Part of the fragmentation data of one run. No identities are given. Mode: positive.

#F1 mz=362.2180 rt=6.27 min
345.1908(100%); 344.2213(31%); 101.0666(17%); 157.0754(14%); 113.0835(12%); 123.1102(10%); 232.2182(8%); 115.1321(8%); 285.0844(7%); 141.1389(7%); 137.1391(6%); 327.1646(6%); 326.2488(6%); 307.1684(5%); 215.1492(5%); 299.1967(5%); 260.1776(4%); 139.1650(4%); 302.2517(4%); 181.0924(3%); 316.3260(3%); 334.3257(3%); 245.2463(3%); 127.1244(3%)

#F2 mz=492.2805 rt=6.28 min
474.4392(100%); 475.2707(71%); 362.2263(42%); 457.3015(21%); 432.4320(17%); 123.1620(16%); 157.0107(14%); 115.0688(10%); 483.7212(10%); 155.1423(9%); 113.0979(9%); 248.1358(9%); 415.3069(9%); 99.1051(8%); 141.0487(8%); 137.1001(8%); 434.3299(8%); 125.0976(8%); 417.3391(7%); 448.3742(7%); 446.4008(6%); 447.3900(6%); 153.1301(6%); 418.5101(6%); 345.1474(5%); 361.2614(5%); 121.0950(5%); 425.3521(5%); 391.4283(5%); 269.2832(5%); 403.4064(5%); 429.3819(5%); 171.1176(4%); 215.1915(4%); 317.2186(4%); 464.3735(4%)

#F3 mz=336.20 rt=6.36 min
318.2444(100%); 319.1277(33%); 300.3690(13%); 276.1882(10%); 301.1832(9%); 278.2528(8%); 290.2975(8%); 97.1078(7%); 248.2392(7%); 204.2210(5%); 123.1397(5%); 99.1122(5%); 206.1824(5%); 179.2027(5%); 178.2028(5%); 164.1763(5%); 222.1887(5%); 218.2290(4%); 333.3081(4%); 131.0600(4%); 292.2834(4%); 277.3409(4%); 229.0560(4%); 213.2289(3%); 196.2227(3%); 321.2581(3%)

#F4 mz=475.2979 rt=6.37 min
459.2588(100%); 475.3046(87%); 420.2382(58%); 458.3995(25%); 441.0069(17%); 419.3000(16%); 346.1902(11%); 457.3778(10%); 123.1511(8%); 399.1571(8%); 157.0416(8%); 113.0163(7%); 364.2487(6%); 215.1401(6%); 431.2987(5%); 99.0345(4%); 416.3357(4%); 232.2641(3%); 425.2137(3%); 363.1893(3%); 401.2104(3%); 329.1685(3%)

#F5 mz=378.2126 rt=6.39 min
360.2828(100%); 361.2133(63%); 157.1367(57%); 99.0527(51%); 115.1482(46%); 101.0460(43%); 248.0672(41%); 113.1352(34%); 111.0654(32%); 141.1172(30%); 318.2169(20%); 124.0531(20%); 123.1178(17%); 171.1429(16%); 290.3613(15%); 343.1899(13%); 155.1074(13%); 195.1472(12%); 331.1924(10%); 119.0578(10%); 306.3721(10%); 247.1471(10%); 231.0715(9%); 266.3004(8%); 174.0704(8%); 287.2024(8%); 139.1017(8%); 85.1183(8%); 159.1102(7%); 342.2093(7%); 311.1849(7%); 252.1104(6%); 121.1297(6%); 332.3742(6%); 203.0516(6%); 260.2370(6%)

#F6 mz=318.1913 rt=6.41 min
301.1483(100%); 157.0425(37%); 99.0443(21%); 97.0898(15%); 169.1002(10%); 283.2025(8%); 101.1095(8%); 113.0269(7%); 115.0575(6%); 109.0720(6%); 127.0468(6%); 243.1209(6%); 165.1852(5%); 125.0995(5%); 123.1313(5%); 141.1293(4%); 183.1729(4%); 203.0204(4%); 155.1364(3%); 299.2319(3%)

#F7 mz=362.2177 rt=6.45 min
345.2427(100%); 344.2743(31%); 113.0550(20%); 99.0390(16%); 97.0587(12%); 157.0171(12%); 232.1956(9%); 101.0891(8%); 95.1129(7%); 302.2724(6%); 327.1442(6%); 115.0707(6%); 141.1318(6%); 123.1121(6%); 111.1127(6%); 181.2030(5%); 215.0093(5%); 137.1026(4%); 343.3503(4%); 303.2328(4%); 260.2825(4%); 311.0670(4%); 139.1291(3%); 304.3495(3%); 93.1024(3%); 332.7433(3%)

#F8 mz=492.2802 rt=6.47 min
474.3850(100%); 475.2448(65%); 362.1756(41%); 473.4216(29%); 457.2955(22%); 432.2372(22%); 123.1032(15%); 483.7283(14%); 113.1185(13%); 157.1411(11%); 456.4439(10%); 434.4453(8%); 248.1949(8%); 111.1422(8%); 125.1169(8%); 415.2980(8%); 433.3212(7%); 425.2365(7%); 429.3122(7%); 137.0752(6%); 404.2706(6%); 152.9995(6%); 418.2318(5%); 139.1071(5%); 446.3188(5%); 392.1815(5%); 141.1451(5%); 431.3057(5%); 131.0353(5%); 375.0906(5%); 213.1112(5%); 345.2177(5%); 115.1512(5%); 273.1010(4%); 304.2286(4%); 477.2525(4%)

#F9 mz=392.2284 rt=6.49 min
375.1752(100%); 374.2904(99%); 357.1952(37%); 113.0596(31%); 99.1348(29%); 157.0598(25%); 373.3664(21%); 97.0833(20%); 341.2993(14%); 123.1012(14%); 101.0892(13%); 332.2566(13%); 148.9937(12%); 262.1989(11%); 356.2925(11%); 109.0195(10%); 115.0897(10%); 329.0618(10%); 346.3696(8%); 126.9636(8%); 169.1280(8%); 141.1081(8%); 125.1126(7%); 171.1347(7%); 131.0780(7%); 280.1824(7%); 315.2241(7%); 261.1804(6%); 153.1171(6%); 219.2028(6%); 173.0798(6%); 150.0823(6%); 137.1544(5%); 243.1786(5%); 355.4123(5%); 348.1527(5%)

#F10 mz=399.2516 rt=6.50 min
199.0733(100%); 299.1623(23%); 143.0106(20%); 101.0961(13%); 98.9842(8%); 124.9999(5%); 243.0995(4%); 123.0419(3%); 381.3143(3%)

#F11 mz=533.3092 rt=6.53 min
515.3622(100%); 473.3689(46%); 524.7567(46%); 516.2798(42%); 475.0335(28%); 445.3694(21%); 497.3679(17%); 403.2425(15%); 498.3225(13%); 514.5235(11%); 471.4846(10%); 487.3062(9%); 457.2684(8%); 489.3586(8%); 433.3182(7%); 361.2849(7%); 360.2246(7%); 345.3105(6%); 525.6083(6%); 419.2650(6%); 459.1551(5%); 363.3467(5%); 429.3377(5%); 491.2660(5%); 269.1367(5%); 311.1135(5%); 435.2744(5%); 343.2034(5%); 319.1236(5%); 211.0471(5%); 227.0939(5%); 249.2312(5%); 477.3053(5%); 329.0872(5%); 255.1772(5%); 469.1965(5%)

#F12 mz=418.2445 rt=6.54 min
401.3447(100%); 363.2162(28%); 402.2596(22%); 361.1919(15%); 359.3193(11%); 331.4047(11%); 373.3323(10%); 383.3263(9%); 123.0891(6%); 377.3456(5%); 127.0903(5%); 289.2426(5%); 319.3120(5%); 305.1714(5%); 357.2933(5%); 384.2953(4%); 375.3766(4%); 151.2004(3%); 125.1610(3%); 317.3123(3%); 293.1703(3%); 345.3254(3%)

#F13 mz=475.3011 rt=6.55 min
459.2473(100%); 420.2529(29%); 458.4193(23%); 441.2906(17%); 419.2867(12%); 457.4005(11%); 346.2420(10%); 157.1225(8%); 123.0371(8%); 113.0720(8%); 399.2882(6%); 416.3781(6%); 99.1162(5%); 425.2638(5%); 181.1058(4%); 215.1399(4%); 440.2818(4%); 417.2058(4%); 111.0240(4%); 169.1301(3%); 431.4695(3%)

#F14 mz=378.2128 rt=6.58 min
360.2446(100%); 361.2443(58%); 99.0383(57%); 97.0461(55%); 115.0707(46%); 111.0947(42%); 141.0818(37%); 157.0442(34%); 123.0733(31%); 248.1092(30%); 113.0938(29%); 101.1292(25%); 318.2705(21%); 109.1341(15%); 95.1322(15%); 85.1222(13%); 231.1219(12%); 320.1319(12%); 171.1044(11%); 137.0365(10%); 343.2257(9%); 195.1405(9%); 155.2036(9%); 342.2772(9%); 290.8533(9%); 151.1317(9%); 131.0579(9%); 332.3193(8%); 125.1080(8%); 181.1949(8%); 304.1540(8%); 143.1341(7%); 135.0679(7%); 118.1085(7%); 139.1064(7%); 177.1566(7%)

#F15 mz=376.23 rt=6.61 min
359.2028(100%); 157.0813(51%); 99.0477(31%); 341.3071(31%); 358.3008(27%); 97.0985(13%); 340.6900(12%); 113.0398(10%); 316.2898(7%); 357.3263(7%); 299.2341(7%); 123.1306(7%); 115.1564(6%); 101.0453(6%); 141.0940(6%); 109.0766(6%); 171.1339(5%); 169.1880(5%); 125.1299(5%); 246.1917(5%); 127.1327(5%); 317.2263(5%); 313.0997(5%); 325.1841(4%); 331.2232(4%); 229.0134(4%); 288.2401(3%); 155.1101(3%); 301.2451(3%)

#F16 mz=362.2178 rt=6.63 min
345.1982(100%); 344.3684(38%); 113.0146(16%); 99.0454(14%); 101.0840(14%); 157.0929(13%); 111.1478(8%); 123.1029(8%); 302.1162(7%); 327.2358(6%); 193.1257(5%); 141.1537(5%); 109.0804(5%); 125.1097(4%); 215.1928(4%); 343.3822(4%); 285.2162(4%); 288.2772(4%); 318.2634(4%); 181.1335(3%); 153.1345(3%); 271.1643(3%)

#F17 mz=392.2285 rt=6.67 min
374.3025(100%); 375.1715(81%); 113.0589(33%); 357.2197(26%); 99.0230(23%); 157.0980(22%); 356.2138(17%); 123.1093(13%); 332.2775(13%); 115.0581(12%); 149.0139(12%); 279.1737(11%); 280.2331(11%); 341.2504(10%); 384.2568(9%); 329.2216(9%); 262.1376(9%); 109.0678(9%); 333.2876(9%); 334.2079(8%); 111.1213(7%); 304.2195(7%); 364.2302(7%); 346.2674(7%); 125.0805(7%); 169.1082(6%); 127.1150(6%); 150.0323(6%); 171.1092(6%); 166.9479(6%); 141.1195(5%); 315.1454(5%); 101.1199(5%); 204.1551(5%); 219.2412(5%); 137.0818(5%)

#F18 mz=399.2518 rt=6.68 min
199.0732(100%); 299.1622(22%); 143.0106(21%); 101.0960(12%); 98.9841(9%); 125.0000(5%); 243.0997(4%); 381.3143(4%); 267.1206(4%); 296.2950(4%); 213.0544(3%)

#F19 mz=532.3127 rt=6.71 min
474.8723(100%); 415.8597(25%); 288.9097(25%); 347.9229(23%); 492.8828(19%); 300.9102(16%); 304.9056(9%); 322.9145(9%); 317.9121(7%); 431.8522(6%); 433.8712(6%); 473.8828(5%); 123.0808(5%); 306.9202(4%); 263.9017(4%); 109.1016(3%); 133.0857(3%)

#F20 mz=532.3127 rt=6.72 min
515.4625(100%); 524.7896(36%); 516.3495(35%); 473.2965(35%); 475.0575(30%); 497.5290(20%); 473.9675(19%); 498.4072(16%); 403.3815(16%); 415.9967(13%); 445.3652(11%); 514.6786(10%); 493.0312(10%); 433.2696(9%); 487.5529(9%); 471.4914(8%); 489.4150(7%); 459.3597(7%); 521.8735(6%); 525.4092(6%); 491.3010(5%); 419.3174(5%); 123.1030(5%); 457.4362(5%); 343.2313(4%); 469.5595(4%); 345.3322(4%); 360.1258(4%); 417.5014(4%); 429.3833(4%); 239.1785(4%); 505.4850(4%); 435.3079(4%); 286.1586(4%); 267.1835(4%); 501.4128(4%)

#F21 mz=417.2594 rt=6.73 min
401.2513(100%); 400.3315(32%); 383.1501(24%); 99.1190(13%); 157.0779(13%); 123.1133(10%); 341.2872(9%); 358.3685(7%); 113.0512(7%); 343.1235(7%); 399.2696(5%); 139.1393(5%); 111.0535(5%); 373.3404(5%); 355.3758(4%); 109.0728(4%); 141.1591(4%); 409.9246(4%); 288.2038(3%); 125.1278(3%); 95.1105(3%); 330.3387(3%); 367.1338(3%)

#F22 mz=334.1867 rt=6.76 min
317.1670(100%); 316.2639(58%); 157.1833(29%); 97.0607(25%); 101.1346(25%); 171.1712(22%); 115.0868(19%); 169.1915(18%); 167.1050(17%); 149.0518(16%); 123.1365(16%); 113.1365(14%); 215.1211(14%); 299.2678(14%); 109.1350(13%); 99.1129(10%); 204.1936(10%); 274.3010(9%); 267.3359(9%); 288.2282(7%); 124.1251(6%); 249.2125(5%); 278.3330(5%); 229.2147(5%); 217.2095(5%); 178.1395(5%); 199.1803(5%); 155.1307(4%); 317.9214(4%); 260.1701(4%); 290.2706(4%); 187.0581(4%); 243.2842(4%); 173.1116(4%); 283.2060(4%); 93.1255(4%)

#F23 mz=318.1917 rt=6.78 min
301.1393(100%); 157.0729(35%); 99.0662(16%); 300.0087(13%); 97.1041(13%); 283.2176(12%); 169.0930(11%); 113.0904(9%); 127.1020(7%); 115.1153(7%); 243.0855(5%); 123.1067(5%); 125.0802(4%); 165.1633(4%); 183.2011(3%); 171.0991(3%)

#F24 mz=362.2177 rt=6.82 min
345.2039(100%); 99.0596(22%); 97.0997(14%); 113.1445(14%); 157.0625(12%); 101.1117(11%); 327.2552(11%); 115.1569(10%); 123.0955(10%); 232.1162(8%); 111.1337(8%); 334.2458(7%); 109.1285(6%); 141.1534(5%); 302.3014(5%); 137.1473(5%); 181.1549(4%); 215.1411(4%); 295.1736(4%); 320.3065(4%); 125.1532(4%); 139.1413(4%); 299.3085(4%); 288.2143(4%); 287.0314(3%); 301.2331(3%); 303.1404(3%); 155.0903(3%)

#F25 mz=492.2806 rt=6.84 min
474.3382(100%); 475.2173(58%); 362.2410(44%); 473.3830(22%); 457.1521(20%); 432.2877(20%); 483.9998(17%); 456.1873(17%); 123.1224(15%); 157.1151(10%); 404.3300(9%); 111.0704(8%); 113.1196(8%); 248.1869(7%); 345.2086(7%); 447.2829(7%); 415.3126(7%); 141.1279(6%); 131.0188(6%); 434.3611(6%); 446.3417(6%); 418.3577(6%); 304.1907(6%); 139.0383(6%); 109.0980(5%); 429.3983(5%); 403.3951(5%); 137.1143(5%); 169.2125(5%); 425.2649(5%); 215.0749(5%); 343.3323(5%); 319.2177(5%); 303.1786(4%); 439.3073(4%); 477.1398(4%)

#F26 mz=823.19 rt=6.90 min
806.1641(100%); 686.1435(30%); 553.9996(29%); 642.0453(17%); 693.5804(7%); 730.0680(7%); 635.2855(6%); 763.4882(5%); 804.7045(5%); 598.0641(5%); 735.4785(4%); 765.5333(4%); 577.7554(3%); 762.8041(3%); 405.1878(3%); 649.5345(3%); 685.1459(3%)

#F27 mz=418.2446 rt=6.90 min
360.8398(100%); 307.1105(5%); 123.0808(4%); 109.1009(4%); 401.3052(4%); 335.8311(3%)

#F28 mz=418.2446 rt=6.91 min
401.3594(100%); 363.1666(64%); 402.1820(23%); 383.2848(12%); 361.1075(11%); 331.3495(11%); 373.3786(10%); 359.2712(10%); 400.7111(9%); 275.1862(6%); 123.0886(6%); 375.2018(6%); 345.2233(6%); 377.2510(5%); 384.2223(5%); 191.1682(5%); 293.1502(5%); 151.1544(4%); 362.0067(4%); 410.9288(4%); 261.1841(4%); 249.2088(4%); 391.3299(4%); 265.2702(3%); 99.1240(3%); 289.2455(3%); 321.2464(3%); 137.0711(3%); 357.2499(3%); 193.0593(3%)

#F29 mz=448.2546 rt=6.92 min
431.3349(100%); 430.3901(51%); 141.1236(42%); 290.2027(34%); 318.2299(31%); 169.1832(29%); 99.1095(27%); 403.2999(25%); 413.3782(22%); 157.1395(21%); 115.1128(19%); 289.2062(19%); 429.3911(18%); 123.0816(17%); 412.6985(17%); 308.2499(14%); 101.1338(13%); 109.0947(13%); 97.1204(13%); 204.2016(11%); 113.1037(11%); 142.1398(11%); 432.1914(10%); 125.1588(9%); 388.3503(9%); 187.1474(8%); 381.3893(8%); 385.2406(8%); 439.9903(7%); 153.0478(7%); 371.2608(7%); 137.1582(7%); 373.1620(7%); 360.3629(7%); 397.2158(6%); 329.2715(6%)

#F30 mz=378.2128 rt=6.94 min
360.3670(100%); 361.2347(63%); 157.0794(58%); 115.1389(48%); 99.0683(46%); 123.1179(43%); 248.1707(40%); 113.1231(35%); 111.1473(22%); 141.1333(20%); 317.9621(19%); 171.1700(16%); 332.3053(15%); 155.1361(15%); 290.3481(14%); 142.1836(13%); 95.1226(13%); 342.4161(12%); 359.3801(12%); 231.1640(12%); 125.1134(12%); 135.1298(11%); 289.3030(11%); 127.1013(11%); 151.0806(10%); 139.1182(10%); 334.8700(9%); 191.1803(9%); 220.1507(8%); 287.1552(8%); 363.2355(8%); 187.0883(7%); 185.2271(7%); 302.0092(7%); 311.3018(7%); 261.1047(7%)

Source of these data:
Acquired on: LTQ Velos ETD
Sample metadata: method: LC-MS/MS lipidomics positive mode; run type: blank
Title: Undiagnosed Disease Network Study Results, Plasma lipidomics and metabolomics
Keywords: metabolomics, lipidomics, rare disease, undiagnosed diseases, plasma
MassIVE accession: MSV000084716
